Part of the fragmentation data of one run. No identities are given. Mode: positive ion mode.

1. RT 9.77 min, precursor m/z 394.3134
"Peak m/z","abundance"
"172.094","46"
"177.155","41"
"195.178","70"
"199.971","83"
"213.167","56"
"215.177","44"
"222.096","43"
"226.253","52"
"227.178","59"
"269.274","44"
"275.269","67"
"288.046","43"
"293.286","69"
"310.311","277"
"322.309","44"
"350.343","40"
"392.390","999"

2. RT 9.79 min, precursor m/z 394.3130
"Peak m/z","abundance"
"191.182","47"
"193.190","45"
"209.190","41"
"233.225","46"
"268.300","50"
"275.270","64"
"293.282","85"
"310.313","153"
"311.312","82"
"392.387","999"

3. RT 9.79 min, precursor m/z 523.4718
"Peak m/z","abundance"
"167.993","775"
"207.213","180"
"215.052","226"
"227.104","140"
"229.113","157"
"239.216","195"
"242.245","181"
"247.236","192"
"251.051","438"
"308.288","236"
"327.072","157"
"328.261","144"
"337.244","139"
"357.250","224"
"359.260","452"
"377.191","241"
"416.301","173"
"420.125","171"
"453.233","139"
"461.395","135"
"480.225","152"
"487.444","135"
"491.318","171"
"504.317","234"
"504.409","156"
"505.385","156"
"520.376","145"
"523.475","999"

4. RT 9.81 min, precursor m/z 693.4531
"Peak m/z","abundance"
"189.162","216"
"205.155","342"
"229.198","227"
"265.122","271"
"267.102","424"
"278.137","212"
"293.169","292"
"337.144","260"
"358.204","292"
"362.341","999"
"363.344","277"
"401.209","250"
"412.325","223"
"419.219","220"
"498.342","220"
"551.494","256"
"553.322","231"
"565.339","298"
"575.506","334"
"576.512","428"
"608.336","231"
"610.467","430"
"632.448","550"
"633.460","493"
"677.458","520"
"690.465","478"
"690.978","520"
"691.496","885"

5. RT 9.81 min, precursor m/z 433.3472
"Peak m/z","abundance"
"177.170","40"
"182.010","44"
"207.210","35"
"219.210","55"
"223.112","40"
"245.133","38"
"245.220","38"
"252.173","43"
"259.256","39"
"265.200","46"
"276.234","45"
"285.260","49"
"297.254","38"
"310.224","40"
"327.306","61"
"331.244","52"
"356.343","42"
"380.207","63"
"381.354","80"
"383.364","59"
"384.366","75"
"388.393","50"
"413.322","37"
"415.346","55"
"430.343","45"
"430.432","73"
"431.336","434"
"433.351","999"

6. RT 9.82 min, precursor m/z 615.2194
"Peak m/z","abundance"
"167.993","231"
"168.992","52"
"332.958","40"
"448.232","999"
"449.234","354"
"450.235","77"

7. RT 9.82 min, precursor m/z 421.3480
"Peak m/z","abundance"
"180.152","73"
"187.146","68"
"189.161","121"
"191.179","109"
"197.134","85"
"203.177","81"
"209.139","51"
"213.164","63"
"240.155","43"
"245.226","46"
"247.241","47"
"253.198","88"
"256.214","48"
"259.241","88"
"260.118","57"
"261.252","74"
"287.276","45"
"293.025","54"
"320.148","44"
"338.248","65"
"343.269","48"
"369.352","72"
"370.351","56"
"371.360","189"
"402.319","51"
"405.329","83"
"419.332","522"
"421.349","999"

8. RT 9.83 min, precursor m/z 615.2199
"Peak m/z","abundance"
"167.994","221"
"448.234","999"
"449.235","310"
"450.233","101"

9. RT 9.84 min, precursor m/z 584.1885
"Peak m/z","abundance"
"185.100","54"
"245.110","193"
"282.187","141"
"335.126","299"
"336.130","55"
"417.202","999"
"418.204","370"
"419.200","110"

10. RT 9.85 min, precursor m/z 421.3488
"Peak m/z","abundance"
"167.998","96"
"173.135","61"
"177.071","43"
"177.157","56"
"180.987","42"
"189.039","59"
"189.160","46"
"195.120","52"
"213.161","45"
"219.081","50"
"231.217","45"
"233.225","44"
"234.139","47"
"236.238","47"
"241.124","56"
"241.192","48"
"253.191","171"
"258.199","45"
"283.220","56"
"329.320","130"
"369.368","82"
"371.366","94"
"372.374","62"
"392.232","43"
"404.338","57"
"419.329","279"
"419.430","59"
"421.345","999"

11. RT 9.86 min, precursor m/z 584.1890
"Peak m/z","abundance"
"185.103","59"
"245.110","170"
"246.117","46"
"282.189","314"
"283.195","82"
"307.126","44"
"327.200","41"
"335.125","384"
"336.124","76"
"337.128","72"
"415.137","46"
"417.203","999"
"418.202","311"
"419.198","118"
"471.324","89"
"502.279","63"
"581.390","49"
"582.357","41"

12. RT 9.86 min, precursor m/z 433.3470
"Peak m/z","abundance"
"185.133","61"
"191.091","40"
"191.178","40"
"204.098","45"
"205.104","39"
"205.189","57"
"219.208","60"
"224.145","383"
"226.143","56"
"229.190","51"
"231.209","64"
"233.227","41"
"243.217","43"
"245.227","74"
"247.240","42"
"255.183","43"
"256.216","47"
"257.230","57"
"265.196","54"
"267.198","129"
"268.203","52"
"287.271","67"
"317.234","44"
"335.236","41"
"381.357","42"
"382.359","144"
"431.331","425"
"433.349","999"

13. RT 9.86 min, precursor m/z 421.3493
"Peak m/z","abundance"
"169.101","71"
"185.133","89"
"205.195","83"
"214.135","50"
"217.202","95"
"219.204","70"
"222.148","88"
"241.192","48"
"253.199","58"
"255.177","50"
"255.207","119"
"257.193","51"
"285.228","53"
"286.263","53"
"296.193","54"
"298.294","56"
"299.268","96"
"303.219","63"
"303.299","54"
"325.006","48"
"362.346","47"
"371.359","65"
"381.385","71"
"387.273","47"
"406.346","87"
"419.335","317"
"419.392","67"
"421.347","999"

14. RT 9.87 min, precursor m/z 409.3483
"Peak m/z","abundance"
"168.990","110"
"182.105","139"
"184.211","109"
"187.150","212"
"189.143","135"
"191.176","237"
"199.154","114"
"203.142","115"
"208.167","111"
"218.952","122"
"221.222","127"
"223.263","119"
"227.181","140"
"231.120","119"
"236.221","126"
"242.195","113"
"265.196","139"
"285.183","118"
"302.285","156"
"303.307","117"
"304.271","109"
"309.232","140"
"325.097","115"
"337.227","109"
"359.365","319"
"360.375","168"
"407.330","477"
"409.344","999"

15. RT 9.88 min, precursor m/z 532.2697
"Peak m/z","abundance"
"195.116","115"
"195.178","140"
"197.093","221"
"225.120","149"
"234.998","166"
"239.140","553"
"249.192","117"
"251.032","124"
"258.184","121"
"260.028","169"
"261.112","115"
"276.208","123"
"290.249","165"
"316.081","602"
"362.276","297"
"362.333","140"
"364.300","222"
"366.316","133"
"419.339","147"
"476.209","525"
"477.236","322"
"478.220","195"
"501.513","121"
"518.352","137"
"530.355","152"
"530.385","162"
"530.469","118"
"532.273","999"

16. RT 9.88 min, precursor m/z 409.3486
"Peak m/z","abundance"
"169.989","76"
"174.096","102"
"177.162","61"
"178.169","134"
"183.116","70"
"188.099","85"
"189.136","89"
"193.121","85"
"197.096","78"
"203.178","60"
"219.208","84"
"229.160","74"
"235.237","61"
"237.260","71"
"248.247","98"
"260.011","76"
"276.281","94"
"286.155","83"
"292.264","75"
"328.365","58"
"337.338","117"
"357.341","168"
"358.352","59"
"359.363","328"
"392.130","74"
"393.222","67"
"407.328","615"
"409.344","999"

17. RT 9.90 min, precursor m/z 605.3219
"Peak m/z","abundance"
"170.972","317"
"173.126","130"
"181.043","999"
"182.039","86"
"186.060","80"
"191.139","66"
"194.118","82"
"194.926","100"
"213.016","658"
"215.011","84"
"220.107","71"
"240.145","111"
"255.209","203"
"264.042","68"
"300.213","71"
"305.137","75"
"368.204","80"
"405.210","105"
"435.266","69"
"449.386","73"
"482.310","67"
"492.327","71"
"521.427","78"
"588.481","67"
"602.467","114"
"603.391","113"
"603.539","112"
"603.606","69"

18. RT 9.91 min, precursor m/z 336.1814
"Peak m/z","abundance"
"167.992","234"
"168.097","51"
"169.990","81"
"170.029","45"
"195.078","60"
"210.124","51"
"215.867","49"
"224.122","76"
"256.265","999"
"257.267","128"
"320.337","45"
"334.248","95"

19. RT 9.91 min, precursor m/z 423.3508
"Peak m/z","abundance"
"177.166","93"
"187.144","66"
"208.217","100"
"215.178","87"
"220.222","82"
"221.219","73"
"230.214","73"
"249.262","115"
"251.187","131"
"255.211","156"
"261.251","120"
"273.264","153"
"299.105","75"
"313.123","76"
"325.269","74"
"327.226","67"
"338.249","161"
"339.249","68"
"353.209","114"
"355.222","107"
"368.232","106"
"369.237","81"
"371.364","82"
"372.366","77"
"395.278","71"
"420.325","183"
"421.348","635"
"423.348","999"

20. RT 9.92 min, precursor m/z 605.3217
"Peak m/z","abundance"
"170.972","672"
"171.971","107"
"171.986","78"
"181.044","999"
"182.050","117"
"187.146","98"
"192.150","84"
"193.122","72"
"199.151","70"
"207.155","95"
"213.019","599"
"215.012","115"
"215.181","68"
"236.107","70"
"257.250","87"
"267.139","76"
"267.175","78"
"297.112","97"
"298.138","70"
"299.206","82"
"310.260","80"
"310.310","82"
"336.267","79"
"336.328","104"
"340.081","96"
"396.139","122"
"602.569","85"
"603.354","80"

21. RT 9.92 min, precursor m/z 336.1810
"Peak m/z","abundance"
"167.995","152"
"224.125","79"
"256.266","999"
"257.264","132"
"259.134","45"
"318.233","45"
"334.227","71"
"334.259","103"
"334.305","45"

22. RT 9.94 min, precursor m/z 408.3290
"Peak m/z","abundance"
"183.115","494"
"184.110","463"
"187.144","510"
"193.195","525"
"201.173","494"
"213.129","566"
"214.166","551"
"219.212","376"
"221.226","638"
"229.157","412"
"233.221","474"
"258.185","458"
"266.243","448"
"271.248","669"
"273.213","386"
"273.263","577"
"294.279","407"
"301.286","602"
"324.273","412"
"325.269","391"
"326.256","448"
"359.374","386"
"370.252","494"
"405.325","484"
"406.214","597"
"406.371","772"
"406.405","999"
"408.328","891"

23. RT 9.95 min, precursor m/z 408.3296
"Peak m/z","abundance"
"187.110","278"
"197.133","256"
"199.151","420"
"201.164","382"
"203.149","327"
"203.181","282"
"211.143","561"
"215.146","304"
"223.116","312"
"229.051","316"
"236.243","278"
"239.176","620"
"240.179","245"
"241.190","253"
"250.161","360"
"265.201","405"
"273.225","275"
"282.236","327"
"284.300","665"
"289.110","379"
"307.239","249"
"319.331","412"
"329.309","271"
"334.244","319"
"369.394","453"
"405.281","267"
"406.346","999"
"406.393","531"

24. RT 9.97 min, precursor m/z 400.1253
"Peak m/z","abundance"
"166.985","266"
"190.123","46"
"199.965","81"
"201.961","232"
"204.140","132"
"205.143","48"
"230.160","51"
"231.938","344"
"233.183","50"
"233.929","72"
"233.952","63"
"243.168","44"
"259.192","43"
"260.199","222"
"284.202","78"
"285.206","103"
"299.225","50"
"316.264","90"
"326.245","128"
"331.215","79"
"384.361","67"
"397.276","49"
"397.360","126"
"397.457","40"
"398.284","54"
"398.343","999"

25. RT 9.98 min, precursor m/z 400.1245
"Peak m/z","abundance"
"166.939","42"
"166.985","208"
"167.982","77"
"188.111","49"
"197.945","44"
"199.963","107"
"201.958","298"
"203.955","46"
"204.135","67"
"218.146","68"
"231.935","353"
"233.937","89"
"251.179","41"
"260.203","60"
"284.202","75"
"285.218","49"
"287.226","47"
"299.216","63"
"316.260","124"
"317.270","45"
"326.245","60"
"327.253","111"
"342.276","46"
"356.374","49"
"397.352","55"
"398.341","999"

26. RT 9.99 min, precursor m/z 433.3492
"Peak m/z","abundance"
"167.993","42"
"173.133","40"
"189.134","33"
"189.160","33"
"192.183","31"
"203.181","34"
"205.199","50"
"221.229","50"
"223.151","40"
"226.156","31"
"230.103","42"
"230.197","32"
"231.174","37"
"235.099","38"
"240.080","36"
"245.224","71"
"263.141","36"
"263.275","37"
"267.212","53"
"271.240","40"
"287.253","38"
"318.050","36"
"361.241","32"
"383.362","88"
"431.267","35"
"431.330","174"
"431.406","89"
"433.350","999"

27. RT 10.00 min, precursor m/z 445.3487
"Peak m/z","abundance"
"175.148","51"
"205.191","63"
"209.130","65"
"217.104","46"
"217.206","44"
"229.193","52"
"231.212","42"
"256.263","227"
"257.262","77"
"263.189","44"
"278.199","84"
"286.268","41"
"307.192","56"
"309.277","155"
"331.230","43"
"338.343","174"
"339.341","132"
"355.331","44"
"393.363","53"
"395.366","81"
"398.399","55"
"406.336","49"
"429.344","49"
"430.227","43"
"442.403","46"
"443.330","137"
"443.459","41"
"445.351","999"

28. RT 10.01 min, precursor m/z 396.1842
"Peak m/z","abundance"
"166.984","45"
"199.966","999"
"200.973","97"
"394.346","372"

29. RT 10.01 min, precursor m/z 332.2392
"Peak m/z","abundance"
"218.104","13"
"228.089","19"
"232.109","18"
"233.130","26"
"256.215","23"
"330.211","16"
"332.240","999"

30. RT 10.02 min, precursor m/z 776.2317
"Peak m/z","abundance"
"223.063","220"
"225.041","177"
"266.999","69"
"281.048","120"
"285.010","229"
"286.006","58"
"287.009","44"
"297.083","89"
"299.060","370"
"300.062","76"
"341.018","177"
"342.021","65"
"355.068","999"
"356.068","301"
"357.068","142"
"358.068","42"
"359.030","331"
"360.027","82"
"361.029","63"
"371.102","160"
"372.103","51"
"373.082","81"
"415.034","118"
"429.090","117"
"430.088","71"
"693.999","96"

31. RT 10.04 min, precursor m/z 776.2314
"Peak m/z","abundance"
"184.073","134"
"223.062","212"
"224.064","130"
"225.046","225"
"239.096","69"
"266.997","99"
"281.051","170"
"285.008","204"
"286.010","124"
"297.079","146"
"299.061","491"
"300.062","119"
"341.019","264"
"355.068","999"
"356.071","589"
"357.067","227"
"358.067","83"
"359.031","464"
"360.028","96"
"361.016","80"
"371.104","258"
"373.080","205"
"415.039","82"
"429.086","113"
"430.084","185"
"431.089","114"
"445.115","88"
"693.989","480"

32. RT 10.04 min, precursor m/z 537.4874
"Peak m/z","abundance"
"167.999","41"
"191.143","45"
"204.147","149"
"206.190","81"
"218.127","41"
"222.029","43"
"224.069","48"
"251.050","77"
"257.127","47"
"265.067","83"
"282.276","177"
"283.287","63"
"286.225","171"
"287.232","203"
"291.097","999"
"299.052","50"
"304.182","48"
"341.240","43"
"368.303","148"
"369.312","412"
"370.313","107"
"373.176","522"
"374.186","70"
"423.330","115"
"424.328","89"
"454.279","109"
"519.346","56"
"537.483","43"

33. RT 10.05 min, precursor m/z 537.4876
"Peak m/z","abundance"
"179.090","48"
"179.988","45"
"187.075","45"
"236.118","52"
"246.136","45"
"251.046","77"
"281.293","54"
"282.282","174"
"283.278","59"
"286.228","133"
"287.232","53"
"291.099","999"
"292.099","133"
"299.062","60"
"368.310","114"
"369.312","253"
"370.310","49"
"370.336","57"
"371.259","63"
"373.177","534"
"421.248","45"
"423.323","179"
"424.333","83"
"464.515","55"
"469.288","47"
"535.401","58"
"535.439","53"
"535.501","48"

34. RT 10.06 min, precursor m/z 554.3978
"Peak m/z","abundance"
"178.123","7"
"191.012","7"
"191.141","151"
"192.146","31"
"249.126","7"
"250.068","7"
"257.251","7"
"283.171","6"
"283.284","7"
"299.257","43"
"310.322","7"
"313.275","45"
"324.298","6"
"355.233","7"
"389.300","8"
"450.268","8"
"472.320","58"
"473.324","44"
"474.340","10"
"537.490","30"
"538.406","6"
"551.427","7"
"552.444","7"
"552.546","7"
"554.399","999"

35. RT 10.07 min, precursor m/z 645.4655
"Peak m/z","abundance"
"175.115","196"
"187.072","287"
"189.161","181"
"211.079","325"
"213.170","228"
"215.178","331"
"225.089","803"
"227.107","405"
"229.108","236"
"233.109","177"
"235.204","192"
"237.089","186"
"241.128","219"
"272.156","179"
"279.140","225"
"291.199","181"
"305.250","181"
"307.243","249"
"319.168","521"
"354.292","183"
"369.326","185"
"388.236","202"
"441.272","225"
"451.464","217"
"476.203","242"
"643.438","244"
"643.478","401"
"645.463","999"

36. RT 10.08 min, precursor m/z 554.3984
"Peak m/z","abundance"
"191.143","258"
"192.146","40"
"243.237","11"
"295.203","21"
"299.258","137"
"300.262","28"
"313.272","163"
"314.276","22"
"472.319","65"
"473.331","25"
"537.481","15"
"551.467","18"
"554.399","999"

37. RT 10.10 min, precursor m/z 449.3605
"Peak m/z","abundance"
"175.112","33"
"175.150","46"
"202.165","35"
"203.141","67"
"203.174","38"
"217.159","35"
"217.202","46"
"224.149","64"
"233.223","36"
"243.211","58"
"257.226","49"
"261.244","42"
"282.188","55"
"311.234","34"
"313.327","35"
"315.151","35"
"315.293","46"
"332.340","39"
"337.233","113"
"359.210","44"
"393.365","48"
"397.389","65"
"399.405","75"
"432.376","50"
"446.341","44"
"447.363","586"
"447.463","39"
"449.363","999"

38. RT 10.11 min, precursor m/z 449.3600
"Peak m/z","abundance"
"167.985","70"
"203.175","60"
"204.153","55"
"205.199","145"
"219.123","48"
"224.147","250"
"224.195","47"
"238.164","129"
"239.181","48"
"245.230","86"
"248.208","50"
"261.253","68"
"277.196","57"
"281.225","50"
"322.256","57"
"337.233","70"
"367.229","46"
"397.383","53"
"399.400","62"
"401.395","50"
"411.364","65"
"432.366","57"
"446.383","51"
"447.203","60"
"447.292","45"
"447.363","552"
"447.518","48"
"449.365","999"

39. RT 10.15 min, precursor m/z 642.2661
"Peak m/z","abundance"
"308.293","999"
"309.296","242"
"475.281","336"
"476.279","140"

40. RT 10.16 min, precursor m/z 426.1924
"Peak m/z","abundance"
"187.145","184"
"201.225","191"
"215.141","153"
"221.151","153"
"222.136","188"
"246.199","153"
"248.189","150"
"251.121","177"
"257.226","390"
"267.161","197"
"278.292","157"
"284.305","256"
"286.071","160"
"299.169","166"
"312.225","215"
"314.206","173"
"351.337","222"
"352.363","148"
"356.112","402"
"357.114","164"
"360.335","179"
"370.124","188"
"373.376","220"
"423.359","999"
"423.511","144"
"424.318","487"
"424.371","270"
"426.190","570"

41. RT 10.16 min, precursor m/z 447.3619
"Peak m/z","abundance"
"167.995","53"
"172.122","67"
"200.106","48"
"203.179","70"
"212.204","48"
"221.095","71"
"222.101","71"
"223.089","49"
"229.194","51"
"231.117","65"
"243.210","57"
"245.224","60"
"255.214","63"
"279.214","77"
"283.247","54"
"289.341","62"
"315.301","85"
"364.068","50"
"366.287","54"
"385.289","50"
"395.368","56"
"417.368","69"
"431.323","64"
"444.452","68"
"445.245","48"
"445.352","233"
"445.446","77"
"447.362","999"

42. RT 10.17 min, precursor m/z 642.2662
"Peak m/z","abundance"
"184.169","54"
"308.294","999"
"309.296","278"
"379.141","43"
"474.210","44"
"475.281","316"
"476.284","160"
"477.278","54"
"639.400","45"

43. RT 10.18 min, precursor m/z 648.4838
"Peak m/z","abundance"
"177.089","172"
"188.108","103"
"190.114","132"
"245.112","203"
"246.118","115"
"263.236","115"
"276.167","213"
"286.142","495"
"304.153","359"
"305.152","313"
"308.289","128"
"310.303","104"
"322.165","474"
"350.151","210"
"363.272","114"
"378.226","999"
"379.233","164"
"406.216","312"
"434.292","266"
"435.299","123"
"467.391","117"
"490.359","259"
"546.417","104"
"645.440","119"
"645.519","178"
"646.248","571"
"646.439","188"
"648.489","216"

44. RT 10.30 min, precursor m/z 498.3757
"Peak m/z","abundance"
"181.098","62"
"195.093","52"
"203.116","41"
"207.116","999"
"208.116","126"
"224.111","43"
"240.226","41"
"241.105","212"
"242.107","55"
"276.128","47"
"327.292","42"
"333.273","44"
"347.190","48"
"360.272","44"
"495.364","55"
"496.362","61"
"496.395","46"
"496.465","110"

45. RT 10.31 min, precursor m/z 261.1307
"Peak m/z","abundance"
"175.127","187"
"192.872","93"
"218.161","86"
"228.889","115"
"245.098","88"
"261.129","999"

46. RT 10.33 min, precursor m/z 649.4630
"Peak m/z","abundance"
"201.169","31"
"213.074","120"
"214.076","37"
"215.048","102"
"216.044","28"
"219.149","32"
"228.933","29"
"240.143","36"
"292.801","35"
"294.140","29"
"304.169","29"
"305.149","31"
"344.204","29"
"350.301","31"
"386.227","32"
"389.208","40"
"423.199","36"
"423.224","31"
"474.314","39"
"477.322","32"
"535.314","55"
"536.319","50"
"537.339","98"
"538.325","31"
"589.451","91"
"609.595","29"
"647.452","385"
"649.466","999"

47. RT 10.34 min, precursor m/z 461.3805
"Peak m/z","abundance"
"189.164","36"
"196.119","42"
"199.153","53"
"224.015","48"
"224.139","38"
"227.145","37"
"233.140","36"
"247.238","65"
"249.262","54"
"251.156","37"
"259.241","38"
"263.182","38"
"287.270","38"
"288.275","37"
"293.224","65"
"345.251","37"
"353.347","60"
"372.335","37"
"394.403","42"
"408.343","44"
"409.387","47"
"411.400","43"
"458.350","57"
"458.413","70"
"458.478","46"
"459.362","370"
"459.440","80"
"461.380","999"

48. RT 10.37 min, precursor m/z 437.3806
"Peak m/z","abundance"
"177.163","112"
"189.157","146"
"205.189","118"
"212.113","105"
"214.173","194"
"219.211","167"
"246.232","130"
"261.262","143"
"263.267","285"
"266.185","108"
"271.209","115"
"291.211","133"
"291.303","130"
"315.298","159"
"319.299","128"
"329.320","139"
"333.358","108"
"344.334","136"
"345.252","136"
"385.388","333"
"387.413","103"
"388.396","203"
"396.415","146"
"398.180","133"
"412.359","100"
"435.369","550"
"435.467","110"
"437.383","999"

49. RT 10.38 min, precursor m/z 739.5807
"Peak m/z","abundance"
"244.131","67"
"272.127","75"
"288.123","67"
"290.140","135"
"306.133","56"
"307.139","50"
"308.149","999"
"309.153","177"
"310.161","46"
"326.161","62"
"737.479","87"

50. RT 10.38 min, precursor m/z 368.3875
"Peak m/z","abundance"
"199.965","45"
"284.294","679"
"285.295","138"
"312.332","33"
"366.376","87"
"368.386","999"

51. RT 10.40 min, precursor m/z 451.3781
"Peak m/z","abundance"
"169.107","95"
"172.165","77"
"177.160","79"
"191.174","80"
"202.985","127"
"207.216","126"
"212.155","94"
"227.183","148"
"231.205","109"
"234.231","80"
"243.184","80"
"247.241","139"
"259.236","123"
"273.261","139"
"274.259","95"
"286.251","81"
"287.222","99"
"296.242","92"
"302.241","84"
"309.219","76"
"345.352","117"
"364.359","91"
"398.392","134"
"399.393","83"
"405.238","79"
"448.362","249"
"449.378","819"
"451.380","999"

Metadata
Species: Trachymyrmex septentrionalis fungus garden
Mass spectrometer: maXis
Run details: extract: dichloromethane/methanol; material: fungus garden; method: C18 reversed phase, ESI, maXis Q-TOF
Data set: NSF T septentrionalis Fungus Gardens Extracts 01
